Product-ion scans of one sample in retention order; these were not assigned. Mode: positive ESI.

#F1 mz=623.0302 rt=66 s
285.9518, 13
351.9546, 14
391.9695, 11
393.9712, 15
413.9795, 18
455.9869, 21
475.9958, 27
477.9921, 28
540.0113, 100
558.0143, 39
623.0316, 76

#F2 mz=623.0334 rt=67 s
204.9703, 13
269.9365, 17
351.9611, 15
393.9713, 20
413.9795, 17
415.9721, 36
455.9929, 21
457.9829, 18
475.9969, 30
477.9921, 49
540.0084, 100
558.0176, 26
623.0340, 78

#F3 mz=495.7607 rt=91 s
70.0603, 47
98.0556, 9
115.0824, 11
127.0845, 100
155.0796, 59
198.1230, 8
207.1114, 8
226.1161, 14
244.1298, 34
283.1375, 10
340.1608, 9
357.1873, 10
418.7271, 8
479.2364, 13

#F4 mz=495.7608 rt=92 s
70.0600, 47
115.0812, 9
127.0837, 100
128.0872, 10
155.0792, 73
197.1038, 9
198.1240, 9
226.1203, 9
244.1277, 37
357.1884, 8
370.1945, 8
383.2043, 10
418.7182, 8
454.2410, 13

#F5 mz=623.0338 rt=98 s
287.9444, 10
331.9550, 15
393.9721, 23
413.9775, 11
415.9813, 16
455.9882, 26
475.9975, 14
477.9902, 55
540.0073, 79
558.0232, 35
623.0323, 100

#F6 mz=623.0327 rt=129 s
353.9561, 13
393.9683, 21
413.9752, 38
455.9904, 25
475.9966, 28
477.9888, 45
540.0066, 58
541.0076, 18
558.0220, 33
623.0305, 100

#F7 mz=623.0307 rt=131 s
269.9420, 13
289.9422, 14
331.9532, 10
393.9723, 9
415.9706, 17
455.9871, 22
475.9977, 12
477.9894, 40
540.0086, 100
541.0070, 10
558.0168, 37
623.0309, 73

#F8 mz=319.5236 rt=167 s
70.0603, 26
84.0769, 46
86.0924, 78
110.0666, 16
116.0675, 12
129.0997, 100
158.0867, 10
173.0907, 9
186.1218, 13
199.1056, 24
199.1754, 8
227.1014, 9
232.1413, 22
301.1491, 8

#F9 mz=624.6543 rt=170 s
70.0607, 5
129.0987, 11
157.0956, 23
226.1172, 5
244.1287, 17
283.1759, 4
393.9753, 8
413.9798, 10
455.9845, 5
477.9888, 9
540.0038, 17
558.0128, 4
622.0292, 100
623.0333, 22

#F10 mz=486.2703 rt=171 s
70.0598, 50
98.0559, 24
126.0526, 32
127.0837, 97
129.0999, 26
155.0802, 100
167.1136, 10
186.1210, 28
195.1127, 15
244.1297, 43
283.1775, 49
380.2320, 48
381.2340, 14
477.2823, 17

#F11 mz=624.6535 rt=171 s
70.0609, 7
129.0984, 7
157.0946, 10
185.0908, 6
226.1154, 8
244.1257, 9
331.9534, 5
415.9719, 6
475.9937, 6
477.9864, 7
540.0140, 15
558.0202, 9
622.0306, 100
623.0275, 16

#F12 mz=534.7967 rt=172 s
70.0602, 35
98.0555, 19
126.0520, 39
127.0832, 89
129.0990, 13
155.0795, 100
167.1158, 17
186.1236, 13
195.1120, 25
244.1294, 43
252.1353, 25
283.1769, 32
380.2287, 47
477.2805, 24

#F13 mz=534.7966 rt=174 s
70.0606, 41
98.0564, 19
126.0510, 19
127.0837, 97
129.0987, 22
147.0737, 18
155.0793, 100
195.1109, 19
244.1291, 43
252.1345, 26
283.1782, 40
349.1879, 19
380.2300, 60
477.2822, 20

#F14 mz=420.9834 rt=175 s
70.0596, 100
115.0830, 10
126.0530, 17
127.0832, 45
147.0777, 14
155.0779, 13
185.1019, 20
195.1110, 34
226.1257, 10
244.1284, 25
254.1623, 31
283.1739, 10
341.1823, 18
380.2238, 9

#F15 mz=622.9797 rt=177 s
70.0596, 54
127.0848, 41
147.0722, 44
155.0789, 72
226.1120, 13
238.0728, 13
244.1264, 100
331.1619, 16
393.9719, 20
415.9737, 19
475.9849, 23
477.9871, 32
540.0078, 61
558.0129, 27

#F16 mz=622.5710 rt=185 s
127.0842, 32
147.0715, 28
155.0802, 22
226.1158, 28
244.1269, 28
283.1437, 28
331.9595, 26
380.2287, 25
393.9753, 34
455.9897, 26
475.9972, 27
477.9952, 23
540.0065, 100
558.0219, 38

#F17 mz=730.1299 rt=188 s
70.0602, 21
98.0557, 14
126.0546, 16
127.0843, 55
129.0970, 12
130.0477, 15
147.0748, 32
155.0802, 69
167.1167, 13
195.1113, 19
227.1020, 15
244.1286, 100
283.1793, 15
380.2256, 21

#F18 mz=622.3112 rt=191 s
70.0602, 33
84.0403, 38
129.0979, 34
130.1006, 22
203.1011, 33
247.9361, 27
351.9588, 26
455.9871, 31
475.9920, 45
477.9763, 36
540.0107, 100
558.0084, 33

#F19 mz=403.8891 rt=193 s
70.0595, 29
72.0765, 19
84.0767, 28
110.0672, 73
129.0996, 69
166.0587, 54
199.1056, 19
209.1396, 23
220.1064, 31
223.1550, 21
237.1351, 100
240.1334, 16
251.1497, 26
350.2193, 29

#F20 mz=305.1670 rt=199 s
84.0762, 51
86.0910, 35
120.0763, 13
129.0999, 100
130.1068, 9
139.0826, 12
159.0902, 7
173.1277, 31
174.1310, 6
184.1074, 15
188.0697, 8
209.0922, 11
226.1202, 11
262.1355, 6

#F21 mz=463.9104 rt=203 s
70.0598, 31
72.0765, 14
86.0892, 20
102.0497, 15
110.0686, 100
112.0838, 22
129.0988, 11
199.1055, 14
215.1375, 42
227.1035, 16
253.1661, 19
267.1086, 15
356.1478, 17
454.2437, 30

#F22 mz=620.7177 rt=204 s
70.0598, 24
84.0417, 30
84.0761, 28
86.0920, 49
155.0809, 22
283.1410, 23
323.1683, 22
341.1783, 22
393.9691, 34
415.9753, 27
455.9933, 24
477.9860, 55
540.0074, 100
558.0201, 47

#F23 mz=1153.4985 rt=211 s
294.1477, 21
414.1259, 11
432.1365, 26
644.2939, 19
648.2119, 10
713.3070, 10
731.3132, 11
776.2744, 12
860.3623, 26
861.3627, 15
941.3407, 21
942.3547, 11
988.4256, 19
1153.4980, 100

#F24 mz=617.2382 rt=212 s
72.0758, 20
84.0396, 21
86.0923, 48
101.0661, 17
120.0775, 69
166.0839, 47
185.1629, 100
213.1595, 23
231.1135, 14
276.1348, 19
277.1215, 18
286.1050, 14
314.0995, 17
428.1413, 16

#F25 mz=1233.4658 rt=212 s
294.1451, 9
630.1968, 10
644.2922, 10
819.2496, 16
842.3484, 22
940.3316, 10
970.4205, 13
1021.3051, 15
1022.3137, 9
1068.3845, 14
1135.4916, 44
1136.4895, 25
1137.4978, 11
1233.4674, 100

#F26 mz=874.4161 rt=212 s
70.0600, 6
86.0917, 18
185.0918, 7
213.0865, 32
284.1245, 25
286.1424, 7
304.1561, 7
355.1650, 11
383.1922, 9
401.2043, 100
402.2067, 19
456.2121, 20
457.2193, 7
502.2571, 13

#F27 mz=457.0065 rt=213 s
70.0612, 16
84.0396, 17
84.0771, 12
86.0924, 100
102.0519, 14
129.0987, 26
169.0945, 15
183.1478, 34
199.1799, 19
203.1022, 26
211.1378, 12
226.1525, 14
231.0987, 17
325.1888, 18

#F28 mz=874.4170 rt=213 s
86.0907, 10
171.0778, 7
213.0875, 25
284.1289, 13
314.1363, 8
326.0903, 7
355.1613, 12
401.2065, 100
402.2077, 16
428.2265, 7
456.2095, 10
457.2182, 10
502.2532, 9
874.4080, 10

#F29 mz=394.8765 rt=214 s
84.0763, 30
86.0919, 70
110.0681, 100
115.0482, 9
120.0776, 19
129.1007, 23
143.1128, 10
147.1102, 12
157.0611, 10
175.0694, 12
181.1047, 14
192.0758, 11
209.1022, 16
223.1575, 21

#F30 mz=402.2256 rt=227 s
70.0595, 29
86.0925, 46
112.0828, 12
113.0672, 14
120.0786, 18
173.1272, 100
185.1035, 32
195.1097, 11
203.1031, 21
204.1011, 9
237.1340, 27
254.1619, 48
373.2316, 11
384.2027, 9

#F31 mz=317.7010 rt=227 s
84.0761, 43
86.0939, 5
103.0506, 7
120.0773, 100
121.0818, 11
129.0991, 27
166.0846, 28
171.1135, 10
183.1483, 12
200.1726, 10

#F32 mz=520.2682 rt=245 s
84.0759, 26
86.0916, 35
110.0676, 100
120.0782, 58
129.0999, 34
143.1157, 15
157.0587, 51
175.0696, 34
203.0658, 22
209.1038, 24
221.1276, 17
223.1554, 17
237.1246, 14
251.1518, 20

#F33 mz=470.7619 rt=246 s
70.0592, 7
86.0917, 9
103.0519, 7
120.0779, 100
121.0824, 10
129.0991, 7
147.1079, 7
171.1148, 9
199.1077, 9
207.1111, 11
233.1654, 14
248.1590, 15
349.2131, 7
446.2641, 15

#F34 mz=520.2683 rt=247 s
84.0760, 30
86.0917, 42
110.0678, 100
115.0466, 14
120.0771, 74
129.0990, 49
157.0589, 46
175.0706, 16
181.1056, 16
203.0652, 15
209.1038, 28
223.1523, 13
251.1493, 16
343.1631, 19

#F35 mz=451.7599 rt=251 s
70.0596, 20
86.0914, 31
120.0767, 16
173.1273, 100
185.0970, 28
194.1250, 13
195.1116, 11
237.1350, 34
254.1623, 45
255.1662, 11
259.1562, 13
302.1679, 13
373.2373, 16
401.2325, 18

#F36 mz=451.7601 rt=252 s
70.0603, 16
86.0921, 43
113.0672, 11
120.0776, 9
128.1039, 11
173.1271, 100
174.1306, 10
185.0999, 24
195.1119, 10
237.1344, 31
254.1621, 52
302.1727, 12
373.2361, 16
401.2323, 18

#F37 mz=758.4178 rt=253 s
70.0607, 7
72.0756, 6
86.0910, 14
102.0513, 7
129.0999, 10
173.0943, 11
187.1072, 100
188.1070, 12
201.0871, 6
215.1400, 9
270.1404, 6
288.1557, 13
357.1458, 8
470.2308, 7

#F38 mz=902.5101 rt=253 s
120.0762, 5
229.1548, 13
237.1375, 9
302.1792, 6
356.2139, 5
384.2031, 8
449.2398, 11
454.2773, 10
803.4360, 11
804.4402, 9
902.5106, 100

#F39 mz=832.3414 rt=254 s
70.0595, 11
86.0922, 7
229.1546, 100
230.1563, 10
244.0947, 4
340.1524, 5
442.1599, 4
454.1910, 6
541.2283, 7
583.2374, 10
698.2684, 4

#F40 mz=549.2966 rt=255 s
70.0602, 13
72.0755, 11
110.0690, 11
120.0771, 9
125.0660, 12
136.0731, 100
159.0910, 23
160.0895, 8
230.1113, 9
235.1409, 12
256.1440, 19
284.1390, 11
404.2249, 8
417.7182, 10

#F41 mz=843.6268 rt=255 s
70.0596, 48
84.0394, 13
86.0915, 61
112.0835, 21
115.0825, 21
120.0766, 70
130.0626, 23
136.0728, 72
141.0989, 39
159.0894, 100
170.0563, 13
191.1147, 21
229.1581, 12
843.6246, 99

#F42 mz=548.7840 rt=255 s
70.0611, 17
72.0766, 11
125.0675, 16
130.0610, 10
136.0727, 100
159.0890, 30
235.1427, 17
236.1438, 7
256.1432, 28
284.1351, 11
305.1595, 8
385.1883, 7
404.2246, 10
417.7171, 7

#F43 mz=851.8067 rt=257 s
70.0610, 13
229.1243, 6
229.1540, 100
230.1587, 6
340.1492, 7
455.1755, 8
639.2115, 15
639.7084, 11
642.2145, 7
674.7397, 6
802.8190, 7
805.8230, 13
806.3222, 14
808.0001, 13

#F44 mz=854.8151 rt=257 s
70.0605, 7
86.0922, 8
229.1538, 100
230.1558, 13
566.7329, 6
567.6966, 5
639.2098, 28
639.7068, 8
688.7433, 5
802.8218, 12
805.8264, 8
806.3160, 13
806.8302, 8
807.3333, 7

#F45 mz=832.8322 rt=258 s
70.0593, 12
86.0913, 11
226.0805, 5
229.1178, 9
229.1547, 100
230.1580, 12
245.0786, 9
340.1548, 7
360.1019, 5
409.1713, 7
442.1539, 7
455.1811, 13
541.2290, 8
656.2564, 5

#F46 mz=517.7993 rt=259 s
84.0406, 29
84.0761, 38
86.0927, 29
90.0507, 13
102.0514, 35
120.0780, 100
129.0991, 44
173.1270, 83
174.1313, 15
177.1003, 13
201.0855, 46
201.1225, 37
228.1362, 18
499.3274, 16

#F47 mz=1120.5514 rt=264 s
251.1035, 11
380.1482, 24
381.1486, 10
398.1678, 37
469.2451, 11
497.2345, 28
610.3229, 9
628.3307, 100
629.3301, 22
741.4156, 14
890.3910, 15
891.3964, 9
989.4566, 14
1120.5520, 18

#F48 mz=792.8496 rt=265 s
70.0605, 9
86.0925, 11
229.1543, 100
230.1552, 10
245.0757, 10
340.1472, 11
342.0977, 9
360.1065, 18
409.1720, 8
455.1808, 20
460.1694, 10
559.2370, 11
584.2225, 11
699.2383, 14

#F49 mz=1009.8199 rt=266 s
70.0605, 13
147.0705, 11
226.1170, 10
227.1015, 7
233.1323, 10
244.1297, 100
245.1301, 19
261.1272, 7
354.1752, 8
355.1613, 33
389.1812, 15
390.1854, 12
565.3035, 9
614.2898, 9

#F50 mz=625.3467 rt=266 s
72.0724, 5
86.0922, 14
228.9186, 5
270.1834, 5
291.9412, 5
342.1473, 5
455.9823, 6
456.9918, 6
475.9937, 7
477.9910, 13
540.0057, 21
558.0187, 8
622.0312, 100
623.0341, 23

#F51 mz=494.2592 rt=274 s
70.0603, 28
86.0922, 62
110.0681, 86
136.0723, 30
155.0805, 19
166.0587, 21
167.0920, 19
197.1024, 17
207.1205, 16
208.0712, 21
225.0983, 100
226.0997, 12
235.1187, 30
372.1679, 31

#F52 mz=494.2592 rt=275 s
70.0603, 19
86.0918, 53
110.0676, 84
136.0722, 23
152.0795, 13
155.0799, 27
166.0611, 18
197.1017, 37
207.1230, 24
208.0711, 20
225.0981, 100
235.1202, 26
372.1668, 32
410.7099, 13

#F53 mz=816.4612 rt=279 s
86.0933, 21
159.0887, 25
203.1380, 22
272.1762, 100
273.1745, 21
287.1699, 25
297.1560, 45
300.1721, 22
315.1685, 59
400.2620, 24
483.2333, 34
501.2506, 22
614.3342, 16
816.4598, 18

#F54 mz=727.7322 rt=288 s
86.0915, 21
101.0699, 9
120.0778, 34
136.0723, 15
142.1198, 8
173.0537, 10
187.1427, 100
188.1435, 10
215.1381, 20
230.0764, 25
262.1217, 8
349.1504, 12
350.1539, 8
377.1465, 16

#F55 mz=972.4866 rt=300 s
86.0922, 27
256.1635, 8
273.0740, 10
388.1006, 34
389.1067, 11
473.1879, 27
501.1837, 77
502.1827, 13
547.2828, 10
572.2221, 100
573.2300, 21
643.2603, 43
644.2588, 18
756.3187, 8

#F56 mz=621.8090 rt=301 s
120.0787, 25
136.0727, 19
166.0621, 19
207.1113, 25
237.1119, 20
266.1240, 42
277.1242, 21
331.9555, 19
351.1738, 19
413.9752, 36
475.9946, 35
477.9911, 38
540.0040, 100
558.0131, 41

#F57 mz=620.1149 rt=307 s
110.0668, 25
120.0780, 44
159.0909, 33
284.1179, 25
335.1819, 27
351.9635, 26
446.2579, 38
455.9901, 36
475.9967, 37
477.9854, 64
540.0090, 100
558.0168, 69

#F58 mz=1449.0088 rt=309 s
438.2402, 18
535.2895, 29
536.2886, 8
614.3289, 13
615.3347, 7
632.3411, 13
633.3453, 5
729.3934, 100
730.3967, 44
731.4012, 11
876.4557, 9
877.4526, 5

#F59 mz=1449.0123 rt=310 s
438.2342, 17
535.2881, 25
536.2963, 4
614.3326, 10
615.3361, 5
632.3401, 24
633.3433, 7
729.3931, 100
730.3990, 37
731.4044, 12
876.4527, 11
877.4702, 6

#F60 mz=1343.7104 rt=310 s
438.2338, 23
535.2923, 40
536.2838, 14
614.3294, 18
632.3386, 26
633.3440, 14
662.3741, 13
729.3945, 100
730.3946, 31
731.4101, 14
876.4592, 16
1006.5452, 13
1015.5289, 23
1016.0271, 16

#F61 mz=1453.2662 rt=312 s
420.2204, 8
438.2357, 20
535.2871, 24
536.2898, 18
614.3284, 14
615.3269, 7
632.3404, 24
633.3328, 8
729.3930, 100
730.3954, 49
731.3984, 18
732.3923, 7
876.4494, 9
877.4690, 9

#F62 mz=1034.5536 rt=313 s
86.0907, 9
129.1001, 9
199.1786, 17
215.1381, 100
216.1403, 8
227.1768, 9
230.0766, 10
326.1753, 7
342.2048, 8
343.1589, 13
411.2209, 8
456.2504, 14
541.3410, 7
569.3288, 9

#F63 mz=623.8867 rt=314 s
86.0922, 5
187.1432, 7
455.9902, 6
477.9921, 9
540.0099, 16
558.0128, 5
622.0305, 100

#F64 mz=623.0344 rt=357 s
179.1046, 19
293.1436, 19
331.9600, 19
393.9690, 27
413.9811, 23
455.9937, 28
475.9897, 21
477.9811, 33
540.0029, 100
558.0181, 55
623.0273, 69

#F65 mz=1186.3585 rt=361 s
159.0917, 7
173.0906, 8
185.0895, 9
189.1219, 7
213.0878, 25
237.1385, 12
284.1255, 24
286.1756, 9
350.2244, 10
401.2048, 100
402.2062, 28
451.2610, 12
502.2484, 19
589.2841, 7

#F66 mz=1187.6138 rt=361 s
129.1001, 6
136.0704, 7
173.0939, 9
199.1088, 7
213.0854, 35
237.1353, 10
284.1267, 29
286.1767, 6
304.1602, 6
385.1723, 6
401.2042, 100
402.2065, 24
451.2685, 12
502.2507, 21

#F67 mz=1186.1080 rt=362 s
159.0888, 9
173.0906, 7
213.0861, 27
237.1328, 7
284.1263, 24
286.1779, 18
314.1304, 9
383.1938, 10
401.2061, 100
402.2102, 16
444.2607, 6
502.2513, 19
529.2735, 7
589.2815, 8

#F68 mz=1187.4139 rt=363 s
136.0731, 7
159.0878, 10
173.0869, 7
213.0861, 37
237.1326, 9
284.1223, 36
286.1767, 14
350.2266, 7
383.1973, 14
401.2040, 100
402.2076, 29
403.2057, 8
502.2512, 31
589.2828, 7

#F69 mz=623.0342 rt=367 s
267.1210, 15
295.1590, 12
309.1375, 14
336.9594, 12
393.9777, 20
395.9623, 19
415.9672, 15
455.9921, 16
475.9957, 17
477.9886, 32
540.0050, 100
558.0137, 24
623.0350, 37

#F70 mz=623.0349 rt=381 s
123.0366, 27
195.1012, 25
209.0784, 28
289.9523, 22
415.9767, 24
477.9965, 45
540.0076, 91
541.0121, 23
558.0177, 41
623.0280, 100

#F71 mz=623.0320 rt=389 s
153.0245, 19
183.0631, 20
251.1279, 22
279.1248, 18
323.1387, 22
331.9500, 23
475.9962, 46
477.9953, 41
479.0025, 23
540.0101, 100
558.0209, 45
623.0333, 77

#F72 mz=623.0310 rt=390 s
279.1223, 18
307.1505, 25
323.1528, 21
393.9698, 62
415.9631, 18
455.9745, 24
475.9969, 26
477.9864, 30
540.0057, 100
558.0167, 31
623.0332, 70

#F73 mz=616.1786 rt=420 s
121.0623, 5
123.0384, 9
181.0811, 4
193.0860, 4
313.1698, 4
339.2205, 4
540.0009, 4
555.1675, 5
557.1640, 78
558.1640, 34
559.1714, 6
614.1932, 5
616.1780, 100

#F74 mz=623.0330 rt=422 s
123.0377, 20
181.0802, 20
211.0930, 19
237.1062, 21
279.1605, 20
415.9717, 21
476.0028, 27
477.9914, 42
540.0097, 100
541.0162, 24
558.0105, 40
623.0303, 90

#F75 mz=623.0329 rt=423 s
123.0499, 22
223.0931, 21
265.1044, 21
279.1240, 21
323.1456, 22
393.9737, 26
411.9780, 29
475.9949, 22
477.9894, 58
540.0010, 100
558.0219, 52
623.0375, 91

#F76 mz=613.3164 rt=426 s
123.0401, 12
137.0522, 7
193.0841, 6
195.0990, 7
237.1080, 6
555.1707, 11
557.1635, 100
558.1627, 24
559.1405, 6

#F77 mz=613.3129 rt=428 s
113.0611, 12
123.0399, 17
137.0549, 14
139.0030, 11
237.1076, 8
498.1462, 13
555.1608, 11
557.1647, 100
558.1677, 14

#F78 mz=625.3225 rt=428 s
123.0390, 6
211.0952, 5
223.0934, 6
289.9464, 5
305.1341, 4
323.1526, 5
325.1582, 6
455.9754, 7
475.9887, 5
477.9874, 5
540.0073, 19
622.0288, 100
623.0284, 18

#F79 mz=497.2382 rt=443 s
107.0819, 17
121.0615, 60
135.0777, 18
171.0786, 33
179.0851, 29
205.0650, 42
251.1438, 18
260.1208, 28
265.1593, 64
275.1420, 100
276.1481, 34
293.1541, 87
295.1496, 45
313.1600, 38

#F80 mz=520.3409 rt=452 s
86.0911, 12
104.1033, 27
123.0389, 5
123.0765, 5
124.9990, 10
184.0320, 6
184.0725, 100
185.0764, 10
520.3401, 12

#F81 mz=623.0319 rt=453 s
123.0376, 28
181.0806, 30
193.0832, 25
289.9344, 23
415.9737, 33
475.9932, 41
540.0021, 100
541.0104, 24
558.0125, 30
623.0362, 87

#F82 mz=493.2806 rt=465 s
86.0919, 8
104.1030, 30
124.9976, 11
184.0721, 100
313.2779, 8
478.3286, 6

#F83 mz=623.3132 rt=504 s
137.0506, 34
197.0771, 37
237.1099, 37
307.1523, 33
335.2103, 36
337.1591, 39
353.9562, 39
373.9672, 33
393.9674, 39
475.9897, 60
477.9917, 64
540.0004, 100
558.0186, 38
623.3199, 38

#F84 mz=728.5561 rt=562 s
86.0930, 11
123.0396, 16
123.0789, 9
124.9972, 9
146.9810, 8
181.0796, 13
184.0716, 100
195.1000, 8
237.1093, 8
311.1542, 8
337.2755, 16
339.2912, 20
542.4961, 27
666.4780, 13

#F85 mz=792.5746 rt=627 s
184.0719, 100
185.0759, 8
265.2544, 5
339.2911, 7
341.3075, 5
352.2823, 4
605.5518, 38
606.5554, 15
607.5613, 5

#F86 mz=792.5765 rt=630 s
184.0718, 100
185.0753, 11
265.2501, 6
341.3063, 5
352.2868, 5
605.5519, 56
606.5559, 20

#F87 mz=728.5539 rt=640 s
86.0910, 5
123.0382, 10
137.0554, 8
146.9792, 14
184.0722, 100
193.0825, 5
209.0759, 6
255.1185, 6
294.3135, 5
337.2766, 19
339.2915, 28
369.1949, 6
392.3007, 6
669.4431, 6

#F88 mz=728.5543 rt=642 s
83.0792, 4
86.0925, 4
123.0396, 5
146.9791, 10
184.0720, 100
308.3003, 4
337.2752, 9
339.2918, 17
340.2958, 4
367.1733, 5
392.2956, 5
523.4744, 6

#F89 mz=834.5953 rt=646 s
123.0392, 11
137.0556, 8
146.9831, 7
184.0732, 100
193.0831, 8
236.2372, 67
237.2433, 9
254.2505, 14
264.2690, 49
282.2785, 11
361.2719, 8
474.4691, 8
492.4791, 35
493.4846, 10

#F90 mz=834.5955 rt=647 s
123.0386, 7
146.9777, 8
184.0724, 100
185.0747, 10
236.2378, 45
237.2418, 10
251.1261, 8
254.2489, 8
264.2688, 30
265.2701, 10
282.2775, 12
474.4652, 8
492.4780, 20
493.4787, 9

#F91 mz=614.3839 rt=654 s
123.0387, 20
126.0523, 14
138.0528, 80
168.0615, 20
181.0824, 18
195.0987, 10
204.0863, 11
209.0832, 13
252.2675, 10
255.1221, 10
264.2699, 100
265.2754, 28
282.2785, 11
502.5014, 10

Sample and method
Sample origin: Homo sapiens
Acquired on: maXis
Preparation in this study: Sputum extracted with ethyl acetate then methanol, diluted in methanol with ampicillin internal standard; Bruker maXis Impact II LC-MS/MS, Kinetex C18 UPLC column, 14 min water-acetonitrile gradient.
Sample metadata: extract: ethyl acetate and methanol; clinical group: cystic fibrosis; material: sputum; method: Bruker maXis Impact II, C18 reversed-phase LC-MS/MS
Data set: Longitudinal CF Sputum Samples
